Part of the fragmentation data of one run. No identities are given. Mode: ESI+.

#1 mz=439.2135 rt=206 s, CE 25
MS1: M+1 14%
88.113=44;102.128=100;152.168=8;187.960=8

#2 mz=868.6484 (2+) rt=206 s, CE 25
87.045=47;97.480=19;99.081=37;101.096=27;108.086=24;115.076=63;117.091=100;157.123=40;175.133=80;233.174=46;291.217=19;603.260=14;864.893=14;1518.273=13

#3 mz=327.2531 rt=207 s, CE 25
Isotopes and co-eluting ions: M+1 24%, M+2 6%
89.060=66;109.102=47;127.112=58;138.998=40;327.251=100

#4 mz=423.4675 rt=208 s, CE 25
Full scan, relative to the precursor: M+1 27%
91.023=2;104.009=2;153.161=2;294.859=2;341.736=2;423.467=100

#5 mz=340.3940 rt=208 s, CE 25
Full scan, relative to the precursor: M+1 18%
76.238=5;84.126=5;97.484=12;134.521=5;184.224=5;340.394=100

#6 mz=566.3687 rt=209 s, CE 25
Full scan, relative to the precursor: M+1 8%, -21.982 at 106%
97.484=21;187.894=13;299.489=14;355.534=12;433.074=18;566.369=100

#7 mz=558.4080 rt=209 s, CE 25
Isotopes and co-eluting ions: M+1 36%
102.128=100;235.783=4;250.100=4;368.723=4;393.772=5;445.139=4

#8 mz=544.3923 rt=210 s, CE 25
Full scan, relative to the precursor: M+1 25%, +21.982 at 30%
88.113=100;174.890=9;177.817=8;241.970=9;268.277=10;413.462=8;442.039=8

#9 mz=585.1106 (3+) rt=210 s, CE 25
97.482=100;117.091=59;149.418=39;175.133=87;414.909=39;594.631=45;810.317=46;1173.538=55

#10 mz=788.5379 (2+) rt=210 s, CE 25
89.060=21;95.867=7;97.480=8;133.086=11;156.165=7;184.074=8;185.277=7;227.201=100;259.674=9;358.182=8;393.886=8

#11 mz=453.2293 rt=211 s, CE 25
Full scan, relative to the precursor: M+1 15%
78.615=2;97.479=4;97.485=5;102.128=100;183.589=2;316.870=5;328.578=3

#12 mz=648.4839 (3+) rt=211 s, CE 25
87.045=32;89.060=34;97.478=53;97.485=100;117.092=92;175.133=41;209.345=31;230.837=38;305.377=32;487.948=30;546.477=31;719.266=32;1296.387=37;1500.921=32

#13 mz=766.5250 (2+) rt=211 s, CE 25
87.045=9;89.060=15;97.483=18;133.087=15;227.201=100;472.991=7;519.884=7;938.209=8;1089.958=9;1170.050=8;1282.407=7;1386.330=7;1406.828=7;1473.465=7

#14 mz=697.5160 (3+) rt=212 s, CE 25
84.846=34;97.220=45;115.075=50;117.091=100;139.997=43;156.758=40;157.122=49;175.133=85;327.010=42;420.914=43;592.151=45;967.542=47;1389.779=54;1395.079=56

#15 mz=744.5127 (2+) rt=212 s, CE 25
88.263=10;89.060=19;97.482=25;100.718=11;133.086=16;227.201=100;228.204=29;541.553=11;580.748=17;580.832=32;607.316=11;911.172=10;1070.861=12;1276.123=11

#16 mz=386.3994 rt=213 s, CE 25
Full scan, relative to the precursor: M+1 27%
85.778=9;91.320=10;95.370=10;97.480=17;116.823=9;120.440=10;174.364=9;265.443=10;287.131=10;386.399=100

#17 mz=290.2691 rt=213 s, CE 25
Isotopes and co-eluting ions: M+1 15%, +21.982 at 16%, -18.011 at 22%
79.058=7;161.797=6;242.248=16;290.268=100

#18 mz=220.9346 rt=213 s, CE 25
75.058=12;85.391=11;90.977=100;97.483=37

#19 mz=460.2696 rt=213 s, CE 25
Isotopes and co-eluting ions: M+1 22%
81.001=30;115.960=33;119.086=100;135.154=26;229.879=33;262.765=31;388.319=30

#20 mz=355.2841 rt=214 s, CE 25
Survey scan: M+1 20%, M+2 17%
97.028=25;109.102=27;355.281=100

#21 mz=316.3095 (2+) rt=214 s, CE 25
97.483=7;105.815=3;140.143=43;146.457=3;248.882=3;266.892=17;279.764=5;316.310=29;350.465=4;463.593=3;492.475=100;493.478=20;518.492=26;519.491=4

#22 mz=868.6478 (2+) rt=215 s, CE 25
87.045=32;97.481=11;99.081=17;101.097=24;108.086=22;115.076=55;117.091=100;137.107=8;157.123=29;175.133=67;233.175=41;291.217=12;349.260=10;724.855=8

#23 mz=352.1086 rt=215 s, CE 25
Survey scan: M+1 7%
96.042=8;102.128=100;104.854=8;216.154=8

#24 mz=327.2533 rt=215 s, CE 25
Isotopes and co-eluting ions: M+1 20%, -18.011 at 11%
86.103=37;89.061=42;127.112=40;181.077=28;327.252=100

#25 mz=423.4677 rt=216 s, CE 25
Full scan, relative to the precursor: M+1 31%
376.030=4;400.993=3;423.467=100

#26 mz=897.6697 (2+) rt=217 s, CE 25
87.045=21;97.483=22;99.081=32;101.097=15;115.076=53;117.091=100;157.123=15;175.133=71;233.175=42;291.217=13;938.125=13;1158.470=14;1195.732=14;1610.476=16

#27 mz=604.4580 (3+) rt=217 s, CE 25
97.480=100;117.091=35;233.174=32;256.786=30;290.693=27;389.061=28;685.730=28;942.189=33;1112.542=29

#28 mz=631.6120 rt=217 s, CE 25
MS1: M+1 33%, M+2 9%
140.143=15;580.757=22;580.841=15;631.610=100

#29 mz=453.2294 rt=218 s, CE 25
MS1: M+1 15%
102.128=100;233.160=2;278.938=2;388.150=2

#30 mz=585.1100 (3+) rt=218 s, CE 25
97.479=60;97.485=100;108.087=61;117.091=96;137.108=60;175.133=95;271.220=53;367.269=54;610.169=49;764.487=54;931.151=56;965.952=52;1176.103=52;1546.326=51

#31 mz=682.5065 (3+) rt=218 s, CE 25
91.981=60;97.482=66;114.723=72;117.091=100;124.517=64;176.006=81;246.560=58;290.111=63;747.439=67;892.301=71;1005.752=70;1234.054=76;1438.162=83;1684.124=89

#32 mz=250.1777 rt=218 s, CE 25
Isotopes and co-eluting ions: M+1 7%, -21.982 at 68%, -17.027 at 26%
119.847=7;160.132=7;227.154=8;232.136=10;241.987=14;250.178=100

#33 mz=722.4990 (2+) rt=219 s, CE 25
82.978=11;97.481=36;99.229=10;115.796=10;124.656=10;133.086=18;166.321=9;227.201=100;309.621=11;310.131=10;348.691=12;914.335=11;1151.429=12

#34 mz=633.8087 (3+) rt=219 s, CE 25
77.005=37;78.460=29;87.045=33;97.484=51;117.092=100;124.483=34;175.133=77;315.979=33;370.651=48;730.625=37;1848.225=43

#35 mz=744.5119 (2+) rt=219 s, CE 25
79.630=7;89.060=14;97.481=15;128.733=8;133.086=16;142.012=10;227.200=100;246.857=9;373.756=10;693.051=10;970.338=10

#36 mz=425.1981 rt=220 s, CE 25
88.113=58;90.977=51;196.031=35;220.935=85;236.020=33;288.923=100

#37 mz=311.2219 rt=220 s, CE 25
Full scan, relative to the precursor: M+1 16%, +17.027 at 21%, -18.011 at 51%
97.022=100;125.058=73;279.050=84

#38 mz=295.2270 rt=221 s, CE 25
81.071=49;90.977=50;151.053=33;164.921=46;266.892=100;277.216=47;295.226=53

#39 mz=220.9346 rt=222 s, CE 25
90.977=100;119.086=16;196.164=9

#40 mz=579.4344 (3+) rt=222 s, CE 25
79.531=76;97.479=92;97.484=90;115.076=88;150.365=78;163.238=78;439.344=77;470.390=88;809.812=91;862.194=88;1070.378=97;1073.842=91;1268.640=89;1562.338=100

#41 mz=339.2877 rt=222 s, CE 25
97.482=75;156.661=50;173.470=54;189.524=57;214.060=50;273.605=47;339.287=100

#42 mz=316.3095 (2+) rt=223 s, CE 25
84.081=4;97.483=10;140.144=41;173.183=5;266.894=18;279.766=9;311.027=4;316.310=31;387.339=4;402.352=4;492.475=100;493.479=24;518.490=22;519.493=7

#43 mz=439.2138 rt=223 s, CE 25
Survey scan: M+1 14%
88.113=39;102.128=100;129.120=10;215.871=8

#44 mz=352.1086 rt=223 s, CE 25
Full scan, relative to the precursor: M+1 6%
102.128=100;145.177=6;270.866=6;279.198=7

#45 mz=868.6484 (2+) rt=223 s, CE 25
87.045=49;97.484=23;99.081=31;101.097=18;115.076=62;117.091=100;157.122=31;175.133=87;204.154=15;233.175=41;275.675=15;624.335=15;1524.062=15;1699.983=15

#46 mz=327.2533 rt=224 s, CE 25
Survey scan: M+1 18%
89.060=64;95.008=54;123.117=76;127.112=100;224.012=50;327.253=84

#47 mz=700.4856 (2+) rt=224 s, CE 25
88.844=12;89.060=26;97.481=16;99.518=13;221.005=12;227.201=100;325.143=14;420.042=15;454.253=13;533.272=13;580.789=31

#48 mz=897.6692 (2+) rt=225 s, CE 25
87.045=26;97.482=12;99.081=26;101.096=15;108.086=28;115.076=49;117.091=100;157.122=22;159.138=13;175.133=65;176.537=8;233.175=35;291.217=17;1457.741=11

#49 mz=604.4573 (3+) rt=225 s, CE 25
87.045=37;94.916=28;97.484=40;115.076=41;117.091=100;175.133=50;179.279=27;233.176=51;267.127=31;411.469=33;990.881=31;1374.230=34;1406.677=34;1614.849=38

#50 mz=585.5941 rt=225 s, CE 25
135.130=6;244.957=6;246.245=6;256.263=32;284.295=31;305.685=8;312.327=36;585.593=100

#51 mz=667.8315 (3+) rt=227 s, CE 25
97.481=78;97.486=54;112.624=29;115.076=41;117.091=100;175.134=48;336.036=28;410.732=36;452.919=33;873.291=34;1277.559=39

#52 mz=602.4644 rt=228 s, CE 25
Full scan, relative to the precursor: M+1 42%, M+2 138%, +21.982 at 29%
95.885=5;119.029=5;256.264=23;300.289=36;304.160=5;602.463=100

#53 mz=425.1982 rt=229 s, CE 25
88.113=92;90.977=69;220.934=100;288.922=55

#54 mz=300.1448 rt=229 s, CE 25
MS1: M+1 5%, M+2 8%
118.839=4;163.960=5;199.235=5;201.910=5;300.145=100

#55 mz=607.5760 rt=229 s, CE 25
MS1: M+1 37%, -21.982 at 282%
495.262=18;536.177=9;580.709=35;607.577=100

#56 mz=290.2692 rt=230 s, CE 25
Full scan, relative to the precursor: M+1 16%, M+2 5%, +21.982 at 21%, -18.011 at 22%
90.977=8;155.851=5;160.127=5;170.221=6;217.109=5;242.248=16;290.268=100

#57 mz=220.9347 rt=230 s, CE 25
90.977=100;198.030=7

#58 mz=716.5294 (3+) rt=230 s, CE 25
97.480=100;97.486=88;117.092=78;128.924=41;130.463=46;232.379=55;659.992=55;708.493=43;806.091=50;1122.595=55

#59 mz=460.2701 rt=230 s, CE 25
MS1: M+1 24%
119.086=100;308.831=14;375.445=16;429.847=14

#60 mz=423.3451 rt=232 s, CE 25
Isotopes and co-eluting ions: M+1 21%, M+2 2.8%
80.100=5;90.977=7;117.837=6;193.158=6;409.348=5;423.345=100

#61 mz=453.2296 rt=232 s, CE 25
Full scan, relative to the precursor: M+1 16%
81.074=22;102.128=100;316.871=44;400.385=21

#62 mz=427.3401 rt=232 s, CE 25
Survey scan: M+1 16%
125.124=7;218.986=7;224.880=7;237.848=7;381.266=12;427.340=100

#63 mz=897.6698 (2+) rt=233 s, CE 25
87.045=43;97.483=16;99.081=26;101.096=27;108.086=22;115.076=70;117.091=100;137.107=11;157.122=22;175.133=60;176.136=11;233.175=44;291.216=12;349.257=10

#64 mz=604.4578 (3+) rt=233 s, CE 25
87.044=40;97.481=40;115.076=43;117.091=74;157.123=36;175.133=65;277.685=23;438.060=26;515.155=26;604.461=100;632.094=30;884.119=34;1112.535=27;1213.431=27

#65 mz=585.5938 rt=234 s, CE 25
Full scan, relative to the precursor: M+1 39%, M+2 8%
159.080=6;256.264=33;289.045=7;312.326=26;585.592=100

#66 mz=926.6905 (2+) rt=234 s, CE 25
76.463=20;79.324=21;87.045=29;97.481=26;98.542=21;101.097=21;115.076=46;117.092=100;175.133=45;233.176=22;580.667=44;1136.683=23;1609.690=21;1620.039=23

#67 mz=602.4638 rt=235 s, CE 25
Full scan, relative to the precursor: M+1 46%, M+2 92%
179.200=3;256.263=11;300.290=41;375.407=4;585.499=4;602.464=100

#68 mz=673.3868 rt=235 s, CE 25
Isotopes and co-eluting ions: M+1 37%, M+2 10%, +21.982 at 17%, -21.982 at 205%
118.029=11;146.108=9;216.961=10;253.133=15;339.289=11;494.322=15;514.350=40;528.147=10;595.408=94;609.304=13;673.384=100

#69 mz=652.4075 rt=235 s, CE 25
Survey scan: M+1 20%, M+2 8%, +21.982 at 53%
141.123=27;160.043=96;217.065=100;335.108=46;347.800=29;475.360=45

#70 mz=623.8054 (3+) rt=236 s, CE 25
87.045=42;91.515=28;97.479=55;107.158=30;108.086=43;117.091=100;175.133=67;233.175=44;769.449=31;955.307=29;989.173=30;1227.664=31;1258.736=31;1478.504=29

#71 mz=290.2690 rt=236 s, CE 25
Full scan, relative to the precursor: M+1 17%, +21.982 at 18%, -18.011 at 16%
90.978=7;199.001=5;221.939=7;242.248=12;290.268=100

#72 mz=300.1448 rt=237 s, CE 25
84.053=5;107.085=5;175.022=4;175.059=5;300.144=100

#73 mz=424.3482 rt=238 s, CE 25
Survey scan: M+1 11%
111.965=24;133.086=40;141.991=29;296.801=28;297.966=26;424.349=100

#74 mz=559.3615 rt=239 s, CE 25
88.076=5;93.960=4;125.949=4;256.263=100;257.267=75;271.758=5;529.213=5;559.360=42

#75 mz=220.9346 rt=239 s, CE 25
90.977=100;97.485=12;112.004=3

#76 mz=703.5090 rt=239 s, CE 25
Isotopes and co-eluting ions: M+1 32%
89.060=100;133.086=99;177.113=57;206.262=48;211.767=52;422.448=53;638.459=47

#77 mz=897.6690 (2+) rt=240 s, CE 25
87.045=51;97.484=31;99.081=32;101.097=28;108.086=26;115.076=62;117.091=100;118.095=13;157.122=38;159.138=13;175.133=73;233.175=40;291.216=13;408.238=13

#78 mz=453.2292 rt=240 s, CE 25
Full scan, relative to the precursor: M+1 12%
79.100=8;97.483=21;102.128=100;140.531=8;257.496=8;302.462=9;316.870=10

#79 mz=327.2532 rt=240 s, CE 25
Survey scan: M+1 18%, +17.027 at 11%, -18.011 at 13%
89.061=42;127.111=32;278.951=32;327.252=100

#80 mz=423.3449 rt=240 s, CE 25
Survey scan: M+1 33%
83.193=17;89.377=20;97.483=30;122.457=19;157.058=21;202.238=17;301.445=18;361.496=17;423.345=100

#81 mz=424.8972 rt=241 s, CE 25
90.978=42;183.212=33;220.935=100;252.736=29;288.922=64;338.686=34;423.101=28

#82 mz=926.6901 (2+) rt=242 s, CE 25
87.045=35;97.480=34;99.081=25;101.096=21;108.086=30;115.076=37;117.091=100;157.123=32;175.133=53;233.176=28;425.314=11;483.353=13;1165.674=13;1195.765=13

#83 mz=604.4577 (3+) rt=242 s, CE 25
84.217=41;97.482=86;116.841=47;117.091=100;119.786=41;157.343=39;178.656=44;180.538=43;255.134=48;370.652=51;467.581=55;529.471=46;647.009=51

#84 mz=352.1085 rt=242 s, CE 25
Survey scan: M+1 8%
102.128=100;244.873=9;323.002=9

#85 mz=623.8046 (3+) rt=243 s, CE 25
87.045=20;97.479=29;97.485=21;99.081=18;108.086=31;115.076=43;117.092=100;157.123=21;175.133=67;233.175=49;371.965=16;728.220=21;840.809=17;1540.957=21

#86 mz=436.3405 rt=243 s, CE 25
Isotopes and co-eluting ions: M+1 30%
78.370=60;87.979=55;97.478=58;97.484=100;187.750=50;305.016=58

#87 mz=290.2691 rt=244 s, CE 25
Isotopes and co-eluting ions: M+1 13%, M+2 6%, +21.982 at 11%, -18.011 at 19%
90.977=7;242.247=19;290.269=100

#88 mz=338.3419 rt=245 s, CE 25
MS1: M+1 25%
81.071=17;83.086=36;88.113=32;95.086=24;97.065=12;97.102=26;100.076=13;109.102=14;123.117=12;135.117=21;163.148=14;303.305=31;321.314=28;338.341=100

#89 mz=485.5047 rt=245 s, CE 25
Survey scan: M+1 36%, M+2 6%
256.264=100;485.504=16

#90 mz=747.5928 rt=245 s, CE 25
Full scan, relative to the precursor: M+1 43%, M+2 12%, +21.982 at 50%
83.066=5;269.203=1;275.147=1;407.295=3;747.592=100

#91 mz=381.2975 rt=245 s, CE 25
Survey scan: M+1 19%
134.159=15;222.220=16;260.295=17;324.087=19;381.298=100

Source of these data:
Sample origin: Homo sapiens
Instrument: Thermo Q Exactive Orbitrap
Run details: a blank or control run
Sample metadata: extract: methanol-chloroform lipid extraction; material: renal cancer cells; genotype: control shRNA (shNC); medium: DMEM with 10% fetal bovine serum; strain: RCC4; method: positive ion mode
Dataset: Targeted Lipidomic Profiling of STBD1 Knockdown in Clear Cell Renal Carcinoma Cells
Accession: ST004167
